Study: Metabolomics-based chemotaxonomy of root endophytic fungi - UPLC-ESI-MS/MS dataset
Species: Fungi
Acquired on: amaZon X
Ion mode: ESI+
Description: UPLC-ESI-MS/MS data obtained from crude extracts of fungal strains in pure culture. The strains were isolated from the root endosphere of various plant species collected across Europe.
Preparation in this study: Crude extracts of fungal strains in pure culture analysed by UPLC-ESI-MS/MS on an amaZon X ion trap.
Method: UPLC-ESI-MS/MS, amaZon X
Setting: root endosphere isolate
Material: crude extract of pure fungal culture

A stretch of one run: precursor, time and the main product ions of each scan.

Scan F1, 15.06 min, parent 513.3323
**Major** 255.121 256.268 262.080 283.149 284.220 296.055 311.316 323.272 327.199 356.267 385.127 413.058 440.082 441.148 457.210 466.362 471.201 476.327 477.375 478.928 481.397 489.347 493.312 494.204 494.527 495.307 497.316 511.363

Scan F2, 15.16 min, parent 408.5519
**Major** 226.065 240.082 268.117 308.225 350.269 351.252 364.254 365.170 366.290 367.325 380.233 390.250 391.300
**Minor** 172.083 198.040 210.045 227.055 242.085 266.126 294.219 309.230 310.202 322.206 336.235 338.271 352.331 368.329 381.215

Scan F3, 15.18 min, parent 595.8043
**Major** 255.084 271.117 313.158 314.125
**Minor** 256.118 271.985 577.472

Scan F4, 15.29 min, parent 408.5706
**Major** 195.053 226.114 268.149 322.213 350.261 351.235 364.277 366.290 367.322 380.298 381.301 389.283 390.259 391.234
**Minor** 227.104 240.105 270.119 283.131 284.138 308.093 352.230 362.203 363.377 365.259 378.298 382.257 390.868 392.217

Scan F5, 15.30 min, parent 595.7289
**Major** 255.148 271.077 313.143 314.164
**Minor** 213.003 225.022 256.160 272.121 296.022 576.229 577.373 578.405 585.239

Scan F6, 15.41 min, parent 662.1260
**Major** 405.218 489.314 490.307 495.238 551.237 607.249
**Minor** 406.215 467.310 491.312

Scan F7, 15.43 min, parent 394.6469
**Major** 134.067 282.203 322.215 323.188
**Minor** 135.085 170.074 251.076 252.193 268.096 324.182

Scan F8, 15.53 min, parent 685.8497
**Major** 405.178 515.288 605.398
**Minor** 268.897 270.960 384.037 393.400 405.294 432.398 457.272 483.438 493.261 516.327 552.397 567.491 618.303 630.522 640.308 643.273 655.460 669.428 670.149 683.280 684.304

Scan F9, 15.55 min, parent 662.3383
**Major** 405.182 489.313 490.284 495.202 551.238 607.265
**Minor** 406.212 439.159 467.353 496.198 551.710 552.234

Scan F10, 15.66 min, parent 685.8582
**Major** 405.134 428.965 431.120 489.382 515.260 640.252 683.261
**Minor** 227.084 298.897 354.890 371.241 391.022 399.075 413.240 422.210 455.337 467.210 515.527 546.241 572.334 600.121 611.319 631.147 641.289 659.647 665.320 666.917 681.610

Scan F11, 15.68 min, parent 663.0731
**Major** 405.190 489.326 490.342 495.228 496.234 551.230 552.267 607.293 608.280
**Minor** 336.093 406.164 549.371

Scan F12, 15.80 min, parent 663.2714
**Major** 336.132 405.196 489.309 490.309 495.198 496.176 549.256 551.235 552.229 607.246 608.283
**Minor** 406.225 425.241 449.250 467.282 491.327 550.247 606.736

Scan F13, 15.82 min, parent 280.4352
**Major** 153.029 180.011 182.034
**Minor** 148.043 150.020 153.977 168.033 178.049 188.974 230.062 248.027 249.080 252.116

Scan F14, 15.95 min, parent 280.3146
**Major** 180.009 182.008 249.069
**Minor** 108.992 123.032 137.986 150.029 153.004 160.103 168.004 178.184 179.072 184.058 188.006 229.998 237.104 248.036 252.096

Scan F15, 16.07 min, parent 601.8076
**Major** 349.119 350.164 415.179 459.330 545.305 584.210
**Minor** 177.050 263.107 265.082 265.309 269.128 271.193 301.161 371.122 407.194 416.251 452.205 464.709 518.959 558.397 564.282 566.526 568.991 573.975 581.527 582.129 583.329 599.223

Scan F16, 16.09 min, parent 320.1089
**Major** 161.961 190.005 290.060 291.112
**Minor** 159.959 190.935 272.005 282.114 288.002 288.931 289.196 300.205 303.174

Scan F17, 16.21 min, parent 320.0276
**Major** 162.001 190.005 272.071 290.059 291.024
**Minor** 160.987 190.934 252.803 282.308 288.101 289.056 300.312 301.998

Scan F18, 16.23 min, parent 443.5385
**Major** 184.991 226.084 261.026 262.067 314.105 318.107 332.984 343.022 344.122 359.151 374.244 387.818 389.224 398.368 401.267 401.954 402.140 421.240 421.496 422.788 424.122 425.143 425.388 426.189 427.185 429.259 430.334 435.319

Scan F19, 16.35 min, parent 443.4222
**Major** 195.023 200.115 218.085 261.044 262.145 265.112 271.040 291.116 315.056 318.085 324.147 327.141 333.069 337.117 344.035 344.271 345.055 357.239 367.151 374.258 389.126 397.123 397.287 398.174 401.970 410.254 412.184 427.062

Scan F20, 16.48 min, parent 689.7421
**Major** 405.151 517.333 518.284
**Minor** 406.210 519.310

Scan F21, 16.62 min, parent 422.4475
**Major** 134.088 194.984 296.090 322.174 336.215 337.203 350.321
**Minor** 119.091 135.096 148.109 162.009 210.140 240.121 251.089 260.114 296.212 297.193 318.047 319.835 323.267 338.241 351.192 352.056 365.174 377.250 399.988 405.148 420.898

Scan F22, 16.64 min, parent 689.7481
**Major** 336.159 337.132 350.104 351.215 356.991 369.119 405.112 406.222 439.305 477.531 515.372 516.248 517.465 518.214 518.441 521.772 563.167 577.221 629.388 645.226 646.306 647.241 652.961 657.445 658.374 659.469 670.334 671.235

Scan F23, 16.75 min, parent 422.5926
**Major** 134.099 148.093 336.252 337.201
**Minor** 120.073 135.075 149.066 162.100 195.073 296.206 297.235 322.205 338.187 350.239 351.196 352.276 377.029 377.191

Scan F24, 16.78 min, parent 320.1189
**Major** 162.010 189.944 290.046 291.129
**Minor** 246.147 259.113 272.064 282.320 285.084 287.096 300.223

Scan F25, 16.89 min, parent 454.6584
**Major** 198.176 294.214 296.279 297.249 312.225 314.257 436.357
**Minor** 265.223 266.241 267.228 278.208 279.292 295.208 298.272 313.187 437.361

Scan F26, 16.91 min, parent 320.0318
**Major** 162.008 190.002 290.048 300.103
**Minor** 229.991 248.178 262.930 272.039 273.046 275.057 282.222 287.077 291.080 295.772 300.274 302.079

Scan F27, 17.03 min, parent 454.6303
**Major** 198.108 239.122 265.110 283.074 294.319 296.266 297.290 305.147 312.216 320.111 409.195 436.042 436.349
**Minor** 204.147 222.059 256.116 261.088 267.225 289.959 313.228 315.231 374.272 375.054 393.269 411.239 435.051 436.522 437.137

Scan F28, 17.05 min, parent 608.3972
**Major** 178.053 179.113 265.227 267.995 268.931 311.053 313.327 341.053 354.966 369.022 372.991 482.107 493.334 496.366 507.428 518.510 529.522 549.258 551.245 575.402 577.404 577.584 578.417 586.955 589.288 590.396 601.337 606.388

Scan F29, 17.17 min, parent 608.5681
**Major** 215.772 268.947 280.070 335.116 353.193 355.012 474.718 475.241 478.110 506.522 519.272 549.035 551.311 559.178 563.273 565.320 574.391 577.440 578.411 579.577 601.448 602.375
**Minor** 197.834 277.960 424.130 442.036 505.249 536.928

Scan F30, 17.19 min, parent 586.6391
**Major** 372.139 474.254 475.212 530.303 530.931 531.258 568.137
**Minor** 270.031 281.991 323.116 335.101 344.024 355.214 373.088 393.210 394.272 403.178 423.366 427.241 457.211 472.960 475.395 503.288 529.194 543.554 552.120 553.430 556.901

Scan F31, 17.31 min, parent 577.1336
**Major** 405.203 517.325 518.397 575.312
**Minor** 165.211 195.043 235.096 247.138 255.178 264.179 265.241 278.147 313.219 335.188 336.165 377.147 393.088 394.113 406.133 435.238 518.161 531.320 541.804 550.245 558.074 558.364 559.294 560.391

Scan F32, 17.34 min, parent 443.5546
**Major** 189.004 217.062 217.941 258.991 261.112 262.051 263.233 266.053 301.116 306.777 316.199 318.180 328.160 337.080 374.248 389.164 399.199 400.056 402.028 419.863 420.707 421.380 424.117 424.448 425.164 425.426 427.234 432.709

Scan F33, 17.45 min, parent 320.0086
**Major** 161.957 290.074 300.154
**Minor** 150.004 189.949 262.287 272.007 275.053 282.309 283.218 286.999 291.022 301.311

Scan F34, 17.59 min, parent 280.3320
**Major** 153.018 180.025 182.023
**Minor** 120.092 148.006 149.001 150.082 153.968 220.035 248.074 249.100 252.066 262.071

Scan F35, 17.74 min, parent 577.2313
**Major** 237.179 239.060 263.193 265.197 277.204 295.159 319.203 393.129 405.136 464.180 503.407 540.844 552.927 556.584 573.716 575.299
**Minor** 183.178 218.084 242.035 247.192 311.050 373.709 413.366 426.994 452.007 491.589 531.252 535.338

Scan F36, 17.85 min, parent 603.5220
**Major** 205.165 247.095 251.178 263.175 264.269 265.242 293.113 321.234 322.128 335.153 337.169 339.291 358.153 495.240 511.423 512.492 522.613 546.434 559.179 575.548 577.327 580.437 585.613 587.920 592.804 596.900 600.620 600.782

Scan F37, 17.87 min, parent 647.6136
**Major** 234.978 291.053 329.131 347.121 385.182 441.248 442.219 591.318 592.321
**Minor** 189.183 273.102 330.099 367.106 384.777 386.213 403.150 423.173 443.297 459.178 479.155 535.286 536.326 593.276 630.230

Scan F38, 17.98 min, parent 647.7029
**Major** 235.007 291.024 329.131 347.076 385.131 441.202 442.240 591.313 592.310
**Minor** 189.078 292.068 311.251 337.002 347.268 367.240 386.164 387.225 403.124 403.678 423.266 443.275 479.294 535.279 593.342 597.756 628.594 629.518 630.419

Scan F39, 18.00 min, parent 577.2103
**Major** 163.055 207.022 239.088 247.297 259.304 263.160 265.204 266.278 281.086 313.246 319.269 325.098 341.178 372.834 417.459 447.403 535.053 539.585 540.801 540.968 541.492 545.178 548.022 551.223 557.296 570.074 570.678 575.306

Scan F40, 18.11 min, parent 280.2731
**Major** 153.020 180.028 182.055
**Minor** 148.043 149.978 181.017 230.092 248.108 249.160 262.057

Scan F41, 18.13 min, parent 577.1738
**Major** 188.979 217.114 221.165 239.127 247.190 263.091 265.229 313.169 319.241 321.237 335.189 339.199 426.085 438.741 513.834 514.834 516.035 518.153 527.343 533.180 540.303 544.148 552.082 554.035 558.551 559.388 574.337 575.404

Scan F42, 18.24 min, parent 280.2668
**Major** 153.054 180.024 182.036
**Minor** 120.057 148.009 181.031 249.056 252.097

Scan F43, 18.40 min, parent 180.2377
**Major** 148.091 152.980 158.991 159.934 160.990
**Minor** 137.989 149.053

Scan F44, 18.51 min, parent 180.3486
**Major** 119.876 120.045 138.022 139.021 150.007 153.051 159.835 160.876 177.941
**Minor** 148.047 158.904 162.800 176.866

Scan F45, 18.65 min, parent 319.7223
**Major** 161.954 189.992 192.001 290.083 295.780 297.736
**Minor** 159.971 160.934 181.120 217.994 232.968 258.835 269.962 272.062 274.870 275.993 287.071 288.041 288.864 289.061 291.045 294.887 298.981 299.775 300.150 301.039 302.709 316.835

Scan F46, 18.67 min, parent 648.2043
**Major** 334.905 361.888 362.995 364.944 391.910 392.929 616.994
**Minor** 307.993 310.827 311.844 321.941 332.918 333.924 387.925 389.970 390.913 441.240 458.968 461.022 471.039 487.041 488.875 519.894 521.028 550.565 592.357 600.505 624.879

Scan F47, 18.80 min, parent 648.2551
**Major** 333.916 334.918 361.912 362.954 364.947 391.899 392.894 489.033 521.017 600.562
**Minor** 283.926 310.925 311.884 319.970 335.980 351.882 382.035 390.831 393.920 441.012 442.391 487.047 519.690 550.620 584.989 586.146 601.880 617.061

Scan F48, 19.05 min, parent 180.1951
**Major** 120.099 148.005 149.963 153.004 158.814 159.873 176.008
**Minor** 122.109 160.986 177.850

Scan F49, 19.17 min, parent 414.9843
**Major** 139.960 146.988 179.974 231.164 255.147 269.959 280.052 280.953 283.908 286.803 310.238 314.116 319.992 336.907 338.966 351.013 351.982 355.209 358.682 364.024 364.991 369.234 375.932 388.133 396.898 397.891 398.994 408.866

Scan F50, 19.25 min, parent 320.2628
**Major** 161.981 199.959 206.230 290.106 291.073 292.273 295.777 297.711
**Minor** 111.116 134.148 149.959 165.053 181.063 185.897 189.865 233.115 248.870 255.991 264.834 272.145 275.178 275.790 276.773 277.056 292.900 296.365 305.178 316.115

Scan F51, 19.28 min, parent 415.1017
**Major** 138.991 192.209 261.116 264.866 268.866 272.147 279.998 283.960 289.116 294.965 299.897 302.004 318.955 319.959 334.986 337.010 337.991 341.141 342.209 350.983 351.987 353.143 353.918 368.704 382.927 383.428 396.874 397.086

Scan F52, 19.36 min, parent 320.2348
**Major** 161.916 190.004 290.081 290.944 295.783 297.736
**Minor** 173.895 180.991 193.964 203.022 225.820 226.803 244.115 253.990 266.147 274.939 275.835 276.803 283.044 283.959 287.959 292.794 296.709 299.264 300.793 302.785 309.773 315.682

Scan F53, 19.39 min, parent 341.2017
**Major** 121.147 204.084 278.085 296.038 319.272 321.179 321.929 322.212 323.803
**Minor** 153.073 249.206 285.268 329.875
